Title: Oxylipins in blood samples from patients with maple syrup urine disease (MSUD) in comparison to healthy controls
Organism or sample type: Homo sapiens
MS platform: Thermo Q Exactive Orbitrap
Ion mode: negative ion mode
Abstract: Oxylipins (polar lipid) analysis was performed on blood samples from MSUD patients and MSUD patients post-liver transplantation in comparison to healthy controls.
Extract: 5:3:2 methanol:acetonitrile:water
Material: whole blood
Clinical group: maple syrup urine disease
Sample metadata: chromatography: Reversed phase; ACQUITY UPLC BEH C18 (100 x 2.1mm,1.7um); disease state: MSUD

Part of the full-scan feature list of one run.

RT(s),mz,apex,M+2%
41,638.463,2.2e5,-
41,212.839,2.0e5,-
41,391.822,1.9e5,-
41,400.684,5.3e5,-
41,672.410,5.1e5,-
41,660.430,4.5e5,-
41,154.880,4.2e5,-
41,614.451,4.0e5,-
41,210.842,4.0e5,-
41,436.635,3.8e5,-
41,596.480,3.7e5,-
41,454.606,3.7e5,-
41,400.705,3.6e5,-
41,688.384,3.5e5,-
41,484.557,3.5e5,-
41,528.538,3.5e5,-
41,205.962,3.4e5,-
41,534.573,3.3e5,-
41,670.413,3.2e5,-
41,364.746,3.2e5,-
41,396.648,3.2e5,-
41,176.889,3.1e5,-
41,544.513,3.0e5,-
41,210.065,2.8e5,-
41,404.633,2.8e5,-
41,396.695,2.7e5,-
41,259.932,2.7e5,-
41,310.115,2.6e5,-
41,692.378,2.6e5,-
41,402.702,2.4e5,-
41,678.402,2.3e5,-
41,556.492,2.2e5,-
41,478.612,2.0e5,-
41,512.612,1.8e5,-
41,584.500,4.5e5,-
41,288.769,3.8e5,-
41,394.697,3.7e5,-
41,462.591,3.7e5,-
41,164.953,3.7e5,-
41,410.624,3.6e5,-
41,690.381,3.5e5,-
41,616.448,3.4e5,-
41,243.958,3.3e5,-
41,225.986,3.1e5,-
41,317.890,3.0e5,-
41,732.365,3.0e5,-
41,146.963,2.9e5,-
41,470.580,2.8e5,-
41,268.801,2.7e5,-
41,602.471,2.7e5,-
41,748.340,2.5e5,-
41,192.989,2.5e5,-
41,299.919,2.2e5,-
42,582.502,5.2e5,-
42,360.705,5.2e5,-
42,446.617,4.9e5,-
42,600.474,4.7e5,-
42,356.711,4.4e5,-
42,580.505,4.3e5,-
42,322.715,4.2e5,-
42,640.460,4.1e5,-
42,206.001,4.1e5,-
42,654.438,3.8e5,-
42,199.936,3.4e5,-
42,362.702,3.4e5,-
42,201.967,3.3e5,-
42,183.962,3.3e5,-
42,430.643,2.9e5,-
42,405.761,2.8e5,-
42,189.004,2.7e5,-
42,380.673,2.7e5,-
42,392.700,2.7e5,-
42,494.593,2.6e5,-
42,644.455,2.6e5,-
42,328.059,2.5e5,-
42,338.689,2.5e5,-
42,568.525,2.5e5,-
42,618.445,2.3e5,-
42,564.530,2.3e5,-
42,322.762,2.2e5,-
42,272.991,2.2e5,-
42,187.990,1.7e5,-
42,403.764,1.4e5,-
42,656.435,5.3e5,-
42,642.458,4.1e5,-
42,436.682,4.0e5,-
42,224.979,3.9e5,-
42,277.051,3.9e5,-
42,308.099,3.8e5,-
42,364.895,3.5e5,-
42,130.050,3.5e5,-
42,221.975,3.5e5,-
42,373.209,3.2e5,-
42,173.092,2.8e5,-
42,490.598,2.4e5,-
42,253.999,2.3e5,-
42,288.922,2.3e5,-
42,181.050,2.1e5,-
42,331.829,2.0e5,-
42,266.922,1.9e5,-
42,331.867,1.9e5,-
42,182.022,1.9e5,-
42,191.985,1.7e5,-
42,282.896,1.6e5,-
42,185.021,5.3e5,-
42,173.004,5.2e5,-
42,213.026,4.9e5,-
42,197.067,4.8e5,-
42,204.994,4.5e5,-
42,288.966,4.5e5,-
42,219.045,3.5e5,-
42,360.752,3.5e5,-
42,395.096,3.3e5,-
42,438.679,3.3e5,-
42,290.963,3.2e5,-
42,286.820,3.2e5,-
42,170.020,3.0e5,-
42,224.061,3.0e5,-
42,286.925,2.9e5,-
42,326.110,2.9e5,-
42,492.596,2.9e5,-
42,304.896,2.9e5,-
42,389.787,2.8e5,-
42,510.615,2.6e5,-
42,259.130,2.3e5,-
42,201.124,2.2e5,-
42,212.886,2.1e5,-
42,187.018,2.1e5,-
42,231.099,2.0e5,-
42,347.084,2.0e5,-
42,114.018,1.8e5,-
42,407.758,1.7e5,-
42,348.921,1.6e5,-
42,166.038,1.6e5,-
43,190.054,4.7e5,-
43,129.018,4.1e5,-
43,245.114,4.0e5,-
43,320.062,3.4e5,-
43,362.898,3.2e5,-
43,305.045,3.0e5,-
43,112.014,2.9e5,-
43,172.990,2.7e5,-
43,116.034,2.6e5,-
43,115.919,2.1e5,-
43,232.082,1.9e5,-
43,217.018,1.9e5,-
43,451.018,1.9e5,-
43,329.832,1.8e5,-
43,709.038,1.6e5,-
43,102.055,1.5e5,-
43,105.018,3.7e5,-
43,145.013,2.9e5,-
43,236.077,2.7e5,-
43,155.020,1.5e5,-
43,140.011,3.3e5,-
43,173.008,1.6e5,-
43,143.010,1.6e5,-
43,193.034,1.1e5,-
44,228.860,4.6e5,-
44,146.866,4.3e5,-
44,244.835,4.1e5,-
44,180.859,4.1e5,-
44,125.023,2.9e5,-
44,178.858,2.9e5,-
44,174.860,2.7e5,-
44,155.864,1.5e5,-
44,139.050,1.3e5,-
44,160.841,3.9e5,-
44,162.838,3.8e5,-
44,230.857,3.6e5,-
44,401.953,3.5e5,-
44,177.859,2.7e5,-
44,153.867,2.4e5,-
44,475.886,2.3e5,-
44,539.139,2.3e5,-
44,259.940,2.2e5,-
44,212.849,2.2e5,-
44,176.858,2.1e5,-
44,258.038,2.1e5,-
44,634.131,1.8e5,-
44,366.791,1.7e5,-
44,179.859,1.6e5,-
44,421.987,1.6e5,-
44,123.055,1.5e5,-
44,496.903,1.5e5,-
44,245.043,1.5e5,-
44,493.921,1.5e5,-
44,332.955,1.5e5,-
44,206.850,1.5e5,-
44,209.849,1.4e5,-
44,170.832,1.4e5,-
44,477.883,1.4e5,-
44,266.005,1.4e5,-
44,672.085,1.3e5,-
44,304.071,1.2e5,-
44,403.950,1.1e5,-
44,785.033,1.1e5,-
44,417.928,5.1e5,-
44,134.046,3.2e5,-
44,312.094,2.7e5,-
44,419.925,2.6e5,-
44,187.046,2.6e5,-
44,119.898,2.1e5,-
44,364.794,2.1e5,-
44,151.889,2.0e5,-
44,229.057,1.9e5,-
44,472.054,1.8e5,-
44,182.861,1.7e5,-
44,769.058,1.5e5,-
44,251.989,1.3e5,-
44,494.905,1.3e5,-
44,221.984,1.1e5,-
45,170.892,2.3e5,-
45,124.014,2.1e5,-
45,121.039,1.8e5,-
45,439.086,1.5e5,-
45,114.933,1.3e5,-
45,480.929,1.2e5,-
45,138.055,1.1e5,-
45,307.080,3.8e5,-
45,272.089,2.0e5,-
45,107.024,1.9e5,-
45,385.957,1.8e5,-
45,491.860,1.6e5,-
45,243.966,1.6e5,-
45,493.857,1.2e5,-
45,354.061,3.8e5,-
45,747.077,3.6e5,-
45,453.904,3.5e5,-
45,201.801,3.4e5,-
45,379.972,2.8e5,-
45,300.049,2.7e5,-
45,742.068,2.4e5,-
45,466.999,2.4e5,-
45,326.065,2.3e5,-
45,290.861,2.3e5,-
45,527.103,2.2e5,-
45,455.901,2.2e5,-
45,304.923,2.2e5,-
45,434.903,2.1e5,-
45,349.054,2.0e5,-
45,380.016,2.0e5,-
45,304.079,1.9e5,-
45,167.014,1.9e5,-
45,605.073,1.8e5,-
45,162.841,1.8e5,-
45,319.044,1.8e5,-
45,450.877,1.8e5,-
45,166.883,1.7e5,-
45,731.103,1.6e5,-
45,318.077,1.6e5,-
45,350.966,1.6e5,-
45,154.918,1.6e5,-
45,244.023,1.6e5,-
45,281.978,1.5e5,-
45,207.014,1.5e5,-
45,175.027,1.5e5,-
45,111.007,1.4e5,-
45,148.863,1.4e5,-
45,288.949,1.4e5,-
45,172.027,1.3e5,-
45,300.058,1.3e5,-
45,429.058,1.3e5,-
45,208.866,1.3e5,-
45,272.000,1.2e5,-
45,308.832,1.2e5,-
45,175.071,1.2e5,-
45,514.084,1.2e5,-
45,546.975,1.2e5,-
45,226.996,1.1e5,-
45,526.119,1.1e5,-
45,124.990,1.1e5,-
45,208.848,1.0e5,-
45,140.045,1.0e5,-
45,315.042,5.0e5,-
45,479.928,4.6e5,-
45,348.998,4.6e5,-
45,275.017,4.4e5,-
45,356.992,4.4e5,-
45,144.868,4.1e5,-
45,464.973,4.0e5,-
45,117.927,3.7e5,-
45,163.027,3.2e5,-
45,474.923,3.1e5,-
45,211.001,3.1e5,-
45,241.011,2.6e5,-
45,306.835,2.4e5,-
45,112.039,2.4e5,-
45,264.998,2.1e5,-
45,193.815,1.9e5,-
45,524.993,1.8e5,-
45,110.984,1.6e5,-
45,210.848,1.5e5,-
45,329.031,1.4e5,-
45,161.011,1.4e5,-
45,164.839,1.4e5,-
45,677.086,1.3e5,-
45,437.930,1.3e5,-
45,157.097,1.3e5,-
45,384.959,1.3e5,-
45,264.041,1.2e5,-
45,425.081,1.2e5,-
45,148.043,1.2e5,-
45,300.040,1.1e5,-
45,157.061,1.0e5,-
45,128.932,9.6e4,-
45,381.969,9.2e4,-
45,289.033,8.4e4,-
46,273.073,5.2e5,-
46,709.122,5.1e5,-
46,216.928,4.9e5,-
46,482.973,4.0e5,-
46,266.967,2.4e5,-
46,417.022,2.1e5,-
46,198.917,1.8e5,-
46,206.869,1.6e5,-
46,669.036,1.5e5,-
46,126.935,1.3e5,-
46,200.056,1.3e5,-
46,605.156,1.2e5,-
46,199.001,1.1e5,-
46,160.892,1.1e5,-
46,187.000,9.8e4,-
46,639.130,4.1e5,-
46,606.074,2.5e5,-
46,323.029,2.3e5,-
46,638.147,2.1e5,-
46,203.103,2.0e5,-
46,145.037,2.0e5,-
46,294.091,2.0e5,-
46,337.020,1.9e5,-
46,621.130,1.7e5,-
46,400.885,1.7e5,-
46,539.949,1.7e5,-
46,588.075,1.7e5,-
46,515.068,1.6e5,-
46,694.103,1.1e5,-
46,173.008,1.1e5,-
46,140.070,1.1e5,-
46,653.062,1.0e5,-
46,692.041,2.9e5,-
46,367.010,2.7e5,-
46,463.954,2.5e5,-
46,368.009,2.1e5,-
46,330.880,1.8e5,-
46,459.112,1.7e5,-
46,497.044,1.2e5,-
46,187.072,1.2e5,-
46,174.040,1.2e5,-
46,551.113,1.1e5,-
46,190.017,1.1e5,-
46,517.037,1.0e5,-
46,580.949,1.0e5,-
46,445.979,1.0e5,-
46,691.058,9.6e4,-
46,729.998,9.4e4,-
46,136.963,8.7e4,-
47,232.893,2.1e5,-
47,158.924,1.6e5,-
47,159.113,1.5e5,-
47,695.086,1.3e5,-
47,577.905,1.3e5,-
47,427.005,1.1e5,-
47,384.911,1.1e5,-
47,479.092,1.1e5,-
47,721.947,9.7e4,-
47,579.026,9.0e4,-
47,154.974,8.7e4,-
47,126.055,7.4e4,-
47,441.972,7.4e4,-
47,152.011,2.6e5,-
47,636.086,2.0e5,-
47,216.919,1.6e5,-
47,436.967,1.2e5,-
47,154.008,9.6e4,-
47,214.851,7.1e4,-
47,429.010,2.5e5,-
47,458.949,1.8e5,-
47,246.941,1.7e5,-
47,631.080,1.5e5,-
47,314.906,1.0e5,-
47,232.883,8.3e4,-
48,505.988,4.0e5,-
48,261.072,1.5e5,-
48,171.102,6.2e4,-
48,380.999,6.1e4,-
48,194.936,2.6e5,-
48,683.991,1.5e5,-
48,362.929,1.4e5,-
48,557.042,1.0e5,-
48,167.977,7.6e4,-
48,402.995,5.9e4,-
48,442.017,1.7e5,-
49,609.954,1.5e5,-
49,362.919,8.2e4,-
49,194.927,6.5e4,-
49,157.086,5.5e4,-
52,133.049,3.1e5,-
52,120.019,2.4e5,-
52,105.018,1.4e5,-
